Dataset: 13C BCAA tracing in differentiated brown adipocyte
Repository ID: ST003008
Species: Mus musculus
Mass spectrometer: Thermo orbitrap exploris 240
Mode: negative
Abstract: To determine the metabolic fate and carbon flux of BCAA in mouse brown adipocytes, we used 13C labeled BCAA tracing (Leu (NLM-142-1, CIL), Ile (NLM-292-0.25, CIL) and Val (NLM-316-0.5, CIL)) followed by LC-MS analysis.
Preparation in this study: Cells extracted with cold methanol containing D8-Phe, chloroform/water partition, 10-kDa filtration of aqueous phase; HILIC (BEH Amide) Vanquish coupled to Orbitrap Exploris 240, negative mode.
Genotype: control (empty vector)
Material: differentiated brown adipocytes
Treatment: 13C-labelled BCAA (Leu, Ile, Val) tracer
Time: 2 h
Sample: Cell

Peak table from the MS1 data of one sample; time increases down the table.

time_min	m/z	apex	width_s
5.67	316.1304	6.1e5	3
5.67	315.0935	4.7e5	5
5.67	376.1245	4.5e5	9
5.67	279.0778	4.2e5	5
5.67	442.1330	3.7e5	4
5.67	123.9021	3.1e5	6
5.67	263.1002	2.9e5	5
5.67	278.0437	2.5e5	5
5.67	171.0775	2.2e5	4
5.67	179.0382	1.9e5	19
5.67	376.1508	1.9e5	3
5.67	114.9363	1.7e5	7
5.67	125.9003	1.7e5	4
5.67	300.0929	1.4e5	9
5.67	375.1405	1.4e5	4
5.67	123.0927	1.4e5	5
5.67	163.0400	1.3e5	4
5.67	74.0247	1.2e5	38
5.67	361.1263	1.2e5	4
5.67	195.0775	1.2e5	3
5.67	203.0869	1.2e5	8
5.67	126.0561	1.1e5	11
5.67	382.1116	9.9e4	4
5.67	195.0511	9.6e4	14
5.67	114.0197	8.5e4	14
5.67	458.1071	8.1e4	6
5.67	163.0248	8.1e4	11
5.67	265.0444	8.0e4	4
5.67	310.1144	7.6e4	10
5.67	147.9466	7.3e4	24
5.69	75.0362	9.9e5	5
5.69	73.0295	6.8e5	12
5.69	285.0829	2.8e5	9
5.69	344.0721	2.8e5	5
5.69	211.0394	2.1e5	3
5.69	437.1234	2.0e5	5
5.69	153.0670	1.8e5	11
5.69	210.0383	1.6e5	5
5.69	322.0783	1.2e5	4
5.69	284.0518	1.1e5	5
5.69	321.1305	1.1e5	9
5.69	99.0087	1.1e5	10
5.69	293.0688	7.8e4	4
5.69	363.9994	7.0e4	5
5.70	76.0395	1.0e6	10
5.70	373.1347	3.3e5	5
5.70	259.1201	3.1e5	5
5.70	215.0258	1.8e5	14
5.70	463.0929	1.4e5	6
5.70	219.0340	1.1e5	11
5.70	345.1028	8.7e4	3
5.72	483.1732	3.4e5	6
5.72	193.0717	3.1e5	5
5.72	215.0386	2.3e5	10
5.72	371.0638	1.9e5	6
5.72	261.0468	1.5e5	6
5.72	303.1099	1.1e5	4
5.72	271.0225	7.6e4	4
5.73	72.9931	8.4e5	7
5.73	155.0018	7.6e5	9
5.73	469.1246	6.6e5	5
5.73	116.9286	2.4e5	17
5.73	214.0293	1.6e5	5
5.73	370.0809	1.4e5	10
5.73	367.0886	1.1e5	7
5.73	311.0434	1.1e5	4
5.73	277.0332	8.6e4	8
5.73	135.9451	7.8e4	11
5.73	199.0378	7.7e4	8
5.73	473.2392	7.4e4	8
5.73	328.0529	7.2e4	5
5.74	282.0832	8.6e5	5
5.74	225.0616	7.0e5	11
5.74	102.0196	4.7e5	5
5.74	95.0138	4.6e5	5
5.74	328.1074	4.5e5	10
5.74	155.0115	4.4e5	5
5.74	125.0244	4.1e5	5
5.74	222.0620	3.3e5	5
5.74	171.0663	3.1e5	4
5.74	337.0545	2.9e5	7
5.74	202.0837	2.7e5	13
5.74	268.0675	2.7e5	5
5.74	83.0138	2.5e5	8
5.74	180.0778	2.0e5	4
5.74	196.0016	1.9e5	7
5.74	205.0525	1.7e5	14
5.74	335.0749	1.5e5	3
5.74	400.1277	1.4e5	4
5.74	246.0495	1.3e5	4
5.74	97.0295	1.2e5	6
5.74	242.0782	1.2e5	5
5.74	201.0381	1.1e5	6
5.74	226.1197	1.1e5	5
5.74	129.0194	1.1e5	13
5.74	171.0061	9.3e4	3
5.74	344.1345	8.6e4	5
5.74	99.0452	8.1e4	5
5.74	220.0649	7.6e4	3
5.74	122.0337	7.6e4	10
5.74	277.0242	7.4e4	4
5.76	301.0566	8.6e5	4
5.76	85.0295	7.1e5	5
5.76	156.9908	5.7e5	10
5.76	321.0805	5.6e5	8
5.76	245.0779	5.3e5	10
5.76	269.0879	5.2e5	12
5.76	546.1724	5.2e5	10
5.76	321.0680	4.9e5	7
5.76	333.1306	4.5e5	14
5.76	481.1200	3.7e5	3
5.76	271.0672	3.4e5	7
5.76	202.0850	3.4e5	14
5.76	261.0593	3.3e5	6
5.76	177.0404	3.1e5	6
5.76	298.1145	2.9e5	5
5.76	470.1086	2.4e5	3
5.76	290.0453	1.9e5	3
5.76	203.0742	1.9e5	14
5.76	403.0707	1.7e5	7
5.76	115.0401	1.7e5	16
5.76	153.0170	1.5e5	7
5.76	258.9823	1.5e5	12
5.76	336.0240	1.3e5	6
5.76	401.0755	1.3e5	4
5.76	279.0892	1.2e5	5
5.76	260.9803	1.2e5	18
5.76	403.0830	1.2e5	9
5.76	173.0567	1.2e5	7
5.76	242.0604	1.1e5	6
5.76	133.0143	1.1e5	16
5.76	299.0985	9.9e4	4
5.76	276.0660	9.7e4	13
5.76	314.9802	9.5e4	7
5.76	167.0132	9.3e4	4
5.76	412.1457	9.3e4	3
5.76	91.0036	9.1e4	7
5.76	425.1408	8.3e4	9
5.76	374.9918	8.2e4	7
5.76	243.0489	8.0e4	16
5.76	229.0031	7.5e4	5
5.76	365.0893	7.3e4	8
5.76	171.0275	7.0e4	6
5.76	425.0524	6.9e4	5
5.77	221.0667	6.9e5	9
5.77	299.0063	6.3e5	9
5.77	223.0200	4.9e5	9
5.77	283.0291	3.1e5	13
5.77	337.0452	2.9e5	6
5.77	225.0518	2.6e5	4
5.77	165.0404	2.2e5	5
5.77	305.0232	2.2e5	7
5.77	381.0089	2.0e5	8
5.77	360.0968	1.7e5	4
5.77	132.0303	1.5e5	4
5.77	159.0775	1.2e5	5
5.77	419.0478	1.1e5	6
5.77	127.0013	1.1e5	10
5.77	321.0131	1.1e5	4
5.77	184.0284	1.0e5	10
5.77	365.1559	9.9e4	3
5.77	89.0266	8.7e4	4
5.77	220.9959	8.7e4	31
5.77	396.9829	7.9e4	7
5.77	320.9971	7.6e4	9
5.77	332.0405	7.6e4	3
5.79	275.0540	3.6e5	11
5.79	342.0825	2.6e5	4
5.79	238.9939	1.5e5	9
5.79	207.0510	1.4e5	6
5.79	277.0510	9.4e4	9
5.79	253.0929	7.8e4	7
5.80	111.0200	4.0e5	3
5.80	116.9725	1.1e5	7
5.80	190.0371	8.2e4	16
5.80	126.9050	7.7e4	30
5.80	345.1027	7.1e4	3
5.82	288.0618	1.3e5	8
5.82	513.1549	9.8e4	3
5.82	354.0480	9.4e4	3
5.82	294.1196	8.3e4	3
5.82	272.0453	8.3e4	3
5.82	182.9886	7.4e4	42
5.82	256.0677	7.0e4	4
5.83	146.9660	8.0e5	5
5.83	333.0917	3.5e5	4
5.83	220.0075	1.4e5	5
5.84	197.0429	1.4e5	8
5.86	116.0353	3.6e5	5
5.86	315.0809	3.2e5	7
5.86	240.0362	1.2e5	6
5.86	194.9058	1.2e5	6
5.86	278.0006	8.2e4	6
5.86	219.9776	8.0e4	7
5.87	302.0730	7.6e5	8
5.87	235.9536	1.8e5	5
5.87	174.9924	1.4e5	14
5.87	213.0172	1.3e5	6
5.87	143.9914	1.3e5	8
5.87	99.0064	9.2e4	7
